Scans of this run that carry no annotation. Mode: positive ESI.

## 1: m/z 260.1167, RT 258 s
260.1183 1000
184.9891 273
131.0000 198
248.8820 198
229.9414 192
226.9726 186
93.0671 174
183.1376 174
167.0234 163
232.1031 163
123.0859 151
97.1020 145
214.1746 145
130.0603 134

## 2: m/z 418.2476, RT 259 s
418.2502 1000
371.2434 519
134.9449 323
281.2116 316
168.1392 278
172.1191 263
192.8280 226
230.1207 226
266.0258 226
295.8613 218
314.2044 218
311.2139 173
130.9988 165
204.1515 165

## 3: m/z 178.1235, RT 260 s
178.1236 1000
119.0489 138
141.9773 124
149.0142 93
155.9740 82
131.0018 63
131.0845 63
91.0510 58
171.9450 58
154.9411 53
172.9726 45

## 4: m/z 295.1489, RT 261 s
295.1487 1000
235.1343 157
109.0986 145
121.0960 104
95.0481 101
149.1021 98
107.0423 83
166.1205 83
265.2346 83
276.1042 80
293.1365 80
253.1119 77
283.1423 77
101.0261 74

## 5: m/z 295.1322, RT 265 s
295.1343 1000
121.0642 767
149.0595 415
147.0794 285
107.0483 244
173.0597 130
187.0700 130
235.1507 114
145.0649 110
131.0471 106
171.0896 97
122.0687 93
279.2353 78
91.0510 76

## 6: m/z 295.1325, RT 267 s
295.1343 1000
121.0642 763
149.0603 542
147.0798 506
107.0479 169
173.0560 90
122.0669 75
150.0601 71
137.0945 42
153.1225 42
196.1882 38
259.1262 37
267.9698 37
191.0923 36

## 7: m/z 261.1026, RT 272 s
261.1031 1000
232.0948 131
242.1105 128
223.0542 98
218.0709 92
229.0818 92
149.0092 89
179.0307 89
234.1099 86
244.1746 83
117.0568 80
180.1492 80
184.1172 77
131.0689 74

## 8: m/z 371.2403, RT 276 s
371.2402 1000
255.1313 89
301.9459 71
369.1855 71
343.1872 68
149.0944 64
351.1140 62
369.2708 62
207.0036 60
338.0067 60
137.9998 56
159.1189 56
241.1268 54
246.9259 54

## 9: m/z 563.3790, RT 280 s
563.3795 1000
177.1152 124
561.2908 90
183.1419 80
95.0822 63
109.0984 58
388.2703 58
176.1470 54
543.1168 54
145.0948 53
237.8880 53
80.0529 51
134.0883 51
282.8802 51

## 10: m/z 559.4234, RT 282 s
541.4010 1000
175.1344 945
117.0895 625
542.4099 236
499.3047 181
492.7807 173
233.1694 165
214.0915 148
228.7994 139
504.6103 139
516.0274 139
539.1890 135
252.7927 131
407.3258 131

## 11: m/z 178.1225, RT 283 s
178.1197 1000
167.0222 120
130.9987 112
119.0487 97
75.0683 92
91.0551 92
120.0311 77
175.0223 60
172.9517 57

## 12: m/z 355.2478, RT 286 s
355.2468 1000
183.0442 115
353.2225 115
294.2438 101
190.8986 98
83.0830 95
240.9920 95
242.1949 95
81.0698 90
109.1035 90
338.2836 84
336.2383 81
224.1832 76
337.1828 76

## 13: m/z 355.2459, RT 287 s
355.2488 1000
145.0977 112
98.9774 90
183.1150 67
217.1918 67
299.9431 64
142.0214 62
317.0187 59
246.9877 52
154.0785 50
255.0681 50
296.1944 50
323.2375 50
353.2443 50

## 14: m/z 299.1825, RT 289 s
299.1815 1000
283.1763 135
226.1021 99
279.2015 87
282.1224 87
256.0571 84
215.9061 82
110.9925 71
263.2449 71
173.1277 69
291.1220 66
216.1866 61
161.1496 59
271.0578 59

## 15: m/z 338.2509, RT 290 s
171.1387 1000
321.2238 140
330.7005 95
286.0260 92
336.2545 92
205.1404 90
139.1171 82
170.1116 82
266.2302 75
322.1089 75
117.0662 70
167.0233 70
170.9025 70
124.0735 65

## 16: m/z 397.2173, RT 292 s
397.2191 1000
395.2379 253
395.1700 149
337.1978 133
213.9907 106
366.9648 106
367.3872 98
193.1250 95
395.3078 95
220.9441 92
247.9373 87
229.0731 84
333.6725 84
122.1030 82

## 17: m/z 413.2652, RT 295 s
413.2680 1000
83.0836 182
411.2296 90
410.3060 85
411.3068 80
217.1467 75
274.2209 75
365.0058 72
322.2263 65
373.3183 65
374.9921 65
379.2430 65
134.0222 60
169.0052 60

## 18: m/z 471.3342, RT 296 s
171.1377 1000
453.3100 172
172.1406 124
447.1688 85
133.0877 55
391.1398 55
409.1709 40

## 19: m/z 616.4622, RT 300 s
616.4657 1000
245.9385 572
540.0070 520
477.9872 398
475.9976 337
289.9431 333
267.9409 330
331.9547 296
287.9485 293
232.9238 274
558.0123 230
291.9387 226
455.9800 222
175.1317 207

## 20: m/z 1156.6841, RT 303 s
1156.6880 1000
945.5251 281
212.1628 243
425.2469 224
669.4171 179
488.2738 168
859.5055 161
670.4291 159
556.3337 145
443.2463 136
214.0890 122
187.1080 118
543.3151 113
601.3775 111

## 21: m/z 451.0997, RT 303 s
451.0948 1000
431.1294 140
86.0983 109
351.2302 106
417.2525 103
276.0436 100
89.0564 97
254.0820 97
251.1650 94
99.1141 91
210.0272 91
433.3053 89
300.0350 86
175.1480 80

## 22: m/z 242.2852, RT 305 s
242.2852 1000
123.1175 160
181.1572 98
198.2173 92
141.1303 83
109.1043 68
229.0374 65

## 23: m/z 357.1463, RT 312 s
357.1502 1000
247.9077 108
355.2637 105
333.1941 88
199.0769 76
295.2596 70
301.0342 67
340.2339 64
256.0057 61
314.1842 61
228.0765 56
332.2050 53

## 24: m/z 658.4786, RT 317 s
117.0898 1000
175.1339 465
233.1757 383
655.3265 247
118.0919 234
291.2126 182
176.1379 132
357.1517 104
223.1490 100
377.3322 89
465.3401 87
231.1701 84
330.2084 80
525.3112 78

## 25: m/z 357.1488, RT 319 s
357.1460 1000
147.1168 91
79.0552 88
249.1837 82
315.2001 82
324.1706 79
321.2083 76
84.0512 73
119.0859 57
192.1828 57
272.9940 54
145.1008 51
331.1798 51
350.3022 51

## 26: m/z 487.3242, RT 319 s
487.3245 1000
444.1524 126
461.2057 124
351.2160 118
467.3734 102
479.1927 102
187.1446 94
421.1343 94
170.0281 91
169.1064 87
247.1696 83
162.9794 78
184.0788 78
119.0803 76

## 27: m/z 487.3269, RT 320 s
444.1619 1000
405.1604 841
403.1350 768
485.2866 754
119.0816 696
159.1143 667
422.1413 638
149.1364 623
380.2196 623
437.1707 595
247.1713 580
411.2419 580
145.1196 551
353.2434 551

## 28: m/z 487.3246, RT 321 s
487.3253 1000
133.1009 197
444.1540 187
405.1586 179
426.1431 141
479.2003 123
419.1790 109
424.1393 109
415.9428 107
233.1884 101
417.1500 101
462.1990 101
403.7743 96
485.3609 96

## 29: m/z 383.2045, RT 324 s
383.2029 1000
349.1760 112
79.0523 101
340.1964 98
381.1392 98
217.0085 89
381.2510 87
314.1714 75
163.1127 73
365.1452 70
267.1263 64
355.1134 64
361.8349 61
349.2756 59

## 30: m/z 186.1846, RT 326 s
186.1862 1000
161.9510 88
83.0892 67
106.9625 47
85.0952 41

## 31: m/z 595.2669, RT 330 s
595.2695 1000
593.3680 128
475.2267 123
127.1498 99
214.1661 89
592.3647 86
514.1866 84
591.9857 84
547.2659 81
119.0868 79
303.9705 76
379.2216 76
474.2828 76
109.0994 74

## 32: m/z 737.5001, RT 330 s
737.5069 1000
297.1799 184
195.1143 151
679.3838 128
718.5919 128
177.1072 121
168.0449 118
416.2516 115
194.1061 105
283.7209 105
734.5475 105
162.0946 102
358.1600 102
183.1137 98

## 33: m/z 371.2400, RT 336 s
371.2422 1000
129.0519 28
325.1849 18
141.0670 18
346.2120 18
309.2044 16
123.1193 15
188.9571 14
279.8940 14
95.0856 12
311.3024 12
207.1344 11
293.2670 11
309.2690 11

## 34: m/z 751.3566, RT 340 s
751.3586 1000
187.1103 197
631.3135 169
159.1185 150
177.1165 133
748.4645 133
251.1802 119
691.3323 114
748.4186 114
225.1545 108
747.4499 108
158.1035 94
232.1341 94
694.3986 91

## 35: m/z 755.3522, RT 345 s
753.3682 1000
755.3529 814
695.3385 218
693.3297 175
696.3356 149
575.2735 147
173.1348 124
371.1666 120
752.3539 113
694.3475 110
751.4847 106
635.2971 101
695.3812 101
305.1150 92

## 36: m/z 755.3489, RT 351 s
755.3460 1000
753.4986 551
253.1925 146
695.3322 144
753.3631 131
635.2979 105
696.3220 105
693.3380 75
636.3082 72
313.2346 67
254.2049 65
173.1322 60
121.1023 53
515.2725 50

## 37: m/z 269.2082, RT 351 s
269.2071 1000
151.1471 203
95.0872 197
208.0542 128
159.1169 98
81.0671 85
116.0654 79
237.1100 72
212.2376 69
193.1988 66
251.2051 66
112.1200 59

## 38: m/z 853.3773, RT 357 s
853.3804 1000
133.0856 187
439.2272 153
411.2537 133
553.2821 127
697.7239 122
673.3240 111
131.0849 91
199.1503 87
362.2218 87
167.1114 82
528.9711 82
733.3577 82
493.2407 80

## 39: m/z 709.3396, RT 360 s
709.3467 1000
705.4305 147
650.3174 139
649.3121 123
589.2980 103
89.0597 100
469.2559 97
245.1212 83
124.0857 80
531.2907 80
187.2360 79
470.2563 77
590.3094 70
319.2117 69

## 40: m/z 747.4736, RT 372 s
744.4965 1000
747.4758 950
744.9963 759
133.0855 499
227.1998 472
89.0592 459
177.1115 372
247.2064 279
745.4981 272
291.2318 197
221.1384 153
735.9869 141
738.4621 129
736.4812 123

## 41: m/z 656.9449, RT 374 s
227.2011 1000
133.0855 161
656.9459 133
89.0587 127
228.2038 90
650.4094 78
641.4471 73
647.9222 66
177.1130 52
650.9152 45
247.2063 45
87.0432 44
291.2325 42

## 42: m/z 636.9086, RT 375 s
636.9058 1000
634.4275 563
133.0846 375
177.1114 356
89.0587 331
634.9288 330
227.2011 231
625.9122 224
628.3975 174
628.8970 169
291.2339 152
633.3837 144
221.1395 141
247.2047 131

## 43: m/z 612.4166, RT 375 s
227.2010 1000
597.4202 148
228.2040 144
89.0596 136
133.0873 85
612.4191 81
603.9052 58
177.1103 57
606.3764 46
247.2062 45

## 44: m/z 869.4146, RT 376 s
869.4135 1000
867.4395 217
809.4056 115
629.3257 86
865.4543 76
569.3094 73
749.3709 71
810.3943 70
689.3486 64
509.2928 61
811.4011 49
449.2672 41
866.4264 34
750.3753 32

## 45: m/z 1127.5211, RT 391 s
1127.5261 1000
1067.5105 250
1007.5076 210
1125.5514 208
1008.4911 180
626.3757 149
1068.4952 118
505.3339 114
767.3974 107
827.4131 104
1124.5349 94
251.1796 92
947.4720 90
199.1468 85

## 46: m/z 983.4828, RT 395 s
983.4891 1000
981.4993 267
923.4641 139
743.3892 95
863.4443 77
623.3547 69
684.3785 66
744.3945 65
683.3796 65
979.4852 65
864.4427 64
980.4720 64
803.4135 59
924.4539 56

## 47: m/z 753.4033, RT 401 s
753.4044 1000
693.3809 285
751.4204 231
573.3289 109
633.3619 95
694.3851 76
514.3221 65
691.3995 62
513.3268 57
750.4026 54
311.2744 41
695.3854 39
453.2938 38
751.8998 38

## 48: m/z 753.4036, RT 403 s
753.4006 1000
751.4205 320
693.3846 198
633.3619 194
634.3588 70
453.2965 69
694.3847 63
691.4025 62
631.3743 62
574.3434 59
573.3436 54
571.3617 44
513.3190 37
695.3807 37

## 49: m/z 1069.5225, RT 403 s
1069.5292 1000
1067.5387 489
949.4702 179
829.4368 140
950.4811 133
145.1036 119
769.4105 119
1009.5174 106
1065.5372 103
1010.5005 98
253.1931 91
889.4418 89
650.3816 80
242.2843 78

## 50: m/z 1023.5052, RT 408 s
1023.5150 1000
783.4161 160
963.4893 137
843.4479 109
117.0883 99
185.1297 94
845.4583 86
904.4607 80
724.4225 73
723.4172 69
175.1274 61
663.3809 61
249.1680 56
960.5934 55

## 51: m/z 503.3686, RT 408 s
117.0900 1000
175.1330 454
233.1813 241
387.2457 194
365.2699 187
135.1029 165
501.3417 140
387.0097 127
128.0600 117
95.0862 114
104.1050 114
93.9244 111
108.0865 105
147.0818 105

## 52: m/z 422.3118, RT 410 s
227.1996 1000
239.1540 206
228.1992 162
177.1093 126
388.3199 106
191.1581 100
390.1983 88
227.1587 82
405.3387 76
245.2300 74
229.8793 68
361.1872 68
171.1371 65
176.1457 65

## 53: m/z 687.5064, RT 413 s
255.2330 1000
669.4807 208
256.2346 190
89.0595 178
687.5118 108
133.0878 107
685.4144 71
107.0864 60
177.1112 53
463.2449 47
84.0852 40
565.3196 40
635.0008 40

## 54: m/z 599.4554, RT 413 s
255.2319 1000
256.2343 139
581.4201 129
599.4539 123
582.4232 85
133.0863 71
89.0593 47

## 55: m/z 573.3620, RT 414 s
573.3632 1000
499.3191 138
259.2391 126
515.3551 107
121.1055 106
177.1649 89
291.2312 89
161.1307 85
176.1491 79
107.0840 77
332.2710 76
570.4933 62
119.0500 61
256.2343 59

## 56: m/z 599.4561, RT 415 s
255.2307 1000
256.2335 90
581.4266 86
599.4533 68
582.4349 58
89.0574 47

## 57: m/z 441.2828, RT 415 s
441.2816 1000
229.1821 73
251.1777 69
227.1294 65
319.1597 65
289.2569 63
256.9188 59
234.2358 57
287.2646 57
423.3187 55
281.1745 53
425.3212 53
96.0882 49
142.0833 49

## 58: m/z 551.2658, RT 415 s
551.2648 1000
255.2310 582
256.2351 114
463.2123 91
537.4003 85
407.2254 73
549.3385 58
435.2173 53
409.2342 50
510.2600 50
283.1733 39
407.1834 38
421.2000 38
523.2366 35

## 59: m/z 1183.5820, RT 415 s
1183.5890 1000
1181.6149 357
1063.5479 126
1124.5875 125
1123.5779 113
883.4929 91
763.4321 87
1062.5675 78
1064.5526 78
943.5097 70
1180.5906 63
1004.5306 59
944.5078 57
945.4990 57

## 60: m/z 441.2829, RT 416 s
441.2824 1000
439.3148 78
407.3411 76
143.1031 74
220.1730 62
191.1272 60
175.1438 57
212.2366 55
229.9717 55
240.1517 55
89.0595 51
228.8586 51
261.1611 51
387.2430 51

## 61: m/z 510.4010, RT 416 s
255.2307 1000
256.2361 223
493.3811 112
507.2918 101
510.3936 68
508.2941 64
494.3738 59
387.2496 55
142.9387 53
189.1603 41

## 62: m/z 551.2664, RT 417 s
551.2657 1000
255.2309 107
509.2437 68
463.2135 59
435.2155 56
451.2493 51
523.2720 51
407.2231 51
422.2086 42
421.2038 38
549.3569 36
436.2211 35
449.1984 34
522.2244 31

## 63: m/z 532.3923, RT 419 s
117.0910 1000
175.1322 270
233.1760 213
146.1100 204
99.0826 131
204.1506 117
115.0770 108
251.1900 90
349.2647 89
199.0935 87
407.3096 78
402.0404 75
118.0935 72
110.0382 65

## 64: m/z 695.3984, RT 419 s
695.4006 1000
693.4172 354
635.3892 154
515.3376 133
575.3588 112
455.3094 92
177.1103 88
693.4661 74
573.3700 70
636.4108 63
395.2975 57
197.1212 54
637.3885 54
217.1896 51

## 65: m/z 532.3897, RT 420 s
117.0904 1000
175.1336 828
233.1770 512
146.1118 363
115.0763 212
204.1551 146
258.1099 146
177.1101 123
529.3372 123
415.2689 106
413.2806 104
135.1043 101
99.0833 99
181.1023 85

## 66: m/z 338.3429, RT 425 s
322.3271 1000
321.3156 800
303.3103 778
97.0653 756
191.1716 756
308.9034 711
336.2191 711
98.0996 689
156.1385 689
197.1948 622
128.1030 600
223.2420 600
269.0512 600
113.0981 578

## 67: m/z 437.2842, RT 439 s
437.2857 1000
98.9834 748
377.2721 212
267.1710 163
435.3095 91
165.1592 77
133.0848 65
375.2784 65
364.3300 60
227.2032 56
419.0920 51
81.0693 47
197.0092 46
310.3161 46

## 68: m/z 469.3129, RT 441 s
469.3180 1000
89.0579 59
133.0874 56
215.1253 55
199.1722 49
449.3446 48
414.8639 42
466.5226 41
186.1384 37
121.1017 35
159.1155 34
257.2390 33
203.1840 31
136.0756 30

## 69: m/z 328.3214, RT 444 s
328.3225 1000
267.2621 63
123.1162 59
174.9685 59
310.3096 59
326.3889 59
311.2992 55
243.2051 53
109.0988 51
135.1154 51
111.1130 49
286.3125 45
131.0524 39
180.1514 36

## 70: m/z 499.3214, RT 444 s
499.3256 1000
261.2548 176
382.3060 154
381.2897 123
193.1957 117
496.3240 115
442.3242 106
258.1060 98
497.3161 95
320.2797 92
113.0959 87
379.1109 84
284.8132 81
283.2746 78

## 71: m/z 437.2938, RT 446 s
437.2881 1000
98.9823 430
377.2693 316
378.2731 115
435.3121 113
95.0863 71
111.1093 61
81.0681 59
105.0558 54
339.1245 52
116.9911 44
147.1048 44
432.3902 44
183.1771 42

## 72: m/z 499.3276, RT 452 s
499.3296 1000
270.0695 125
497.3479 113
497.2302 110
120.0719 104
496.8326 102
261.2540 96
195.1742 93
114.0537 75
210.9193 75
479.3183 75
163.1482 72
271.2079 72
376.2765 72

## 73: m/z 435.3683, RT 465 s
98.9834 1000
116.9931 198
267.1738 69
161.1367 48

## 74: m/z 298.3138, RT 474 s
256.2629 1000
257.2628 143

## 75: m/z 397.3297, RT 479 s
397.3265 1000
379.3256 123
159.1162 96
199.0746 89
270.3160 89
186.0673 80
219.2054 77
382.1231 74
379.2887 71
352.2911 65
395.3662 65
201.1634 59
251.1770 59
365.3206 56

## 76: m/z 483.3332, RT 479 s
483.3304 1000
481.3485 125
87.0462 103
97.1099 83
158.1145 83
447.4031 68
373.7208 60
133.0528 55
481.2718 55
480.3300 53
443.3466 50
391.6997 45

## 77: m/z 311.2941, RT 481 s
173.9647 1000
128.1061 838
183.1140 757
151.0403 730
253.0353 703
309.1369 676
85.0987 649
309.2762 649
309.2486 622
261.2266 541
271.1414 541
272.2600 514
144.1193 460
169.1220 432

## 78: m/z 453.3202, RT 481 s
453.3142 1000
388.3555 69
115.0778 67
156.0770 59
203.1656 55
159.1105 51
254.1878 49
271.3182 49
98.9817 45
405.4983 43
439.2659 37
451.0368 37
283.1779 35
408.1664 35

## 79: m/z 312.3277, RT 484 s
312.3292 1000
310.3198 149
119.0894 91
309.9010 91
83.0845 61
88.0716 59
266.2544 51
268.2922 51

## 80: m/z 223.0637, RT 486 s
223.0617 1000
210.0100 369
191.0006 341
209.0108 330
156.9823 312
200.9681 312
207.0318 250
149.1359 233
133.0660 227
149.0902 210
141.9355 199
116.0571 193
155.9726 176
158.9385 165

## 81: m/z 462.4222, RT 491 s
311.2909 1000
225.0437 235
312.3001 171
415.2991 123
305.1234 94
405.1816 94
190.9979 84
209.0194 84
245.1454 77
306.2454 77
135.0791 74
100.0726 71
357.0667 71
167.0512 68

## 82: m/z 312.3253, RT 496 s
312.3280 1000
103.0400 58
123.1190 56
310.2408 47
310.3217 47
187.0056 45
223.0659 41
293.1734 41
214.2130 40
127.1526 38
279.2302 36
137.0925 34
221.2211 34
245.2315 32

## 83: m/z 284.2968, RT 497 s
284.2960 1000
265.2668 214
89.0582 202
261.1963 143
259.8981 104
242.2838 77
125.1322 68
236.8737 68
263.8943 65
82.0727 62
201.0515 54
206.1701 54
81.0713 51

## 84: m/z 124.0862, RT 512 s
124.0847 1000
83.0554 118
86.9286 57
115.9625 39

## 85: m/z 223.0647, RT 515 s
200.9781 1000
191.9987 552
209.0133 505
207.0337 352
155.9720 343
213.0033 267
174.9898 181
178.1552 181
191.0036 171

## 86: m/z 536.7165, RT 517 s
117.0895 1000
282.2791 614
233.1741 553
175.1381 418
186.1241 412
137.1094 228
108.0841 206
291.2267 203
115.0741 193
244.1658 190
146.1104 174
273.1992 167
283.2843 167
506.3788 145

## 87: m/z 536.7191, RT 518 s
117.0917 1000
175.1336 453
282.2783 369
186.1222 337
233.1754 332
87.0441 224
108.0857 156
215.1519 144
371.0993 94
244.1668 89
299.3031 86
101.0972 74
367.2618 74
81.0283 73

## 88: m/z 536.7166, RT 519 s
117.0897 1000
175.1318 1000
186.1225 410
282.2767 374
215.1468 365
233.1775 295
371.1026 256
133.0887 183
146.1094 169
244.1639 160
264.1707 149
291.2248 149
273.1863 146
281.2929 138

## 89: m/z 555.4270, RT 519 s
555.4299 1000
553.4385 113
535.4795 95
553.3530 88
227.2025 76
124.0958 74
520.4810 69
552.6140 69
195.1509 67
283.2617 67
99.0819 65
303.2345 61
175.1304 57
552.4938 55

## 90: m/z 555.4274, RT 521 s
555.4205 1000
552.0398 174
117.0907 164
119.0866 151
553.3083 151
149.1335 128
552.3796 128
553.4448 125
553.3444 122
107.0833 115
552.1180 105
175.1275 102
81.0306 99
166.0878 99

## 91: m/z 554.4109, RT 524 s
554.4108 1000
117.0896 881
186.1252 585
175.1319 494
233.1947 251
146.1171 227
81.0303 207
552.3670 187
109.1002 171
99.1179 159
176.1403 159
384.7378 159
123.1178 147
254.2437 143

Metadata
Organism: Homo sapiens
Acquired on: maXis
Study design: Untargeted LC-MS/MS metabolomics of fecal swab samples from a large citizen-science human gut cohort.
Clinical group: unhealthy (not otherwise specified)
Material: feces
Extract: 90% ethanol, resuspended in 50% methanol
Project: AmericanGut3K dataset
MassIVE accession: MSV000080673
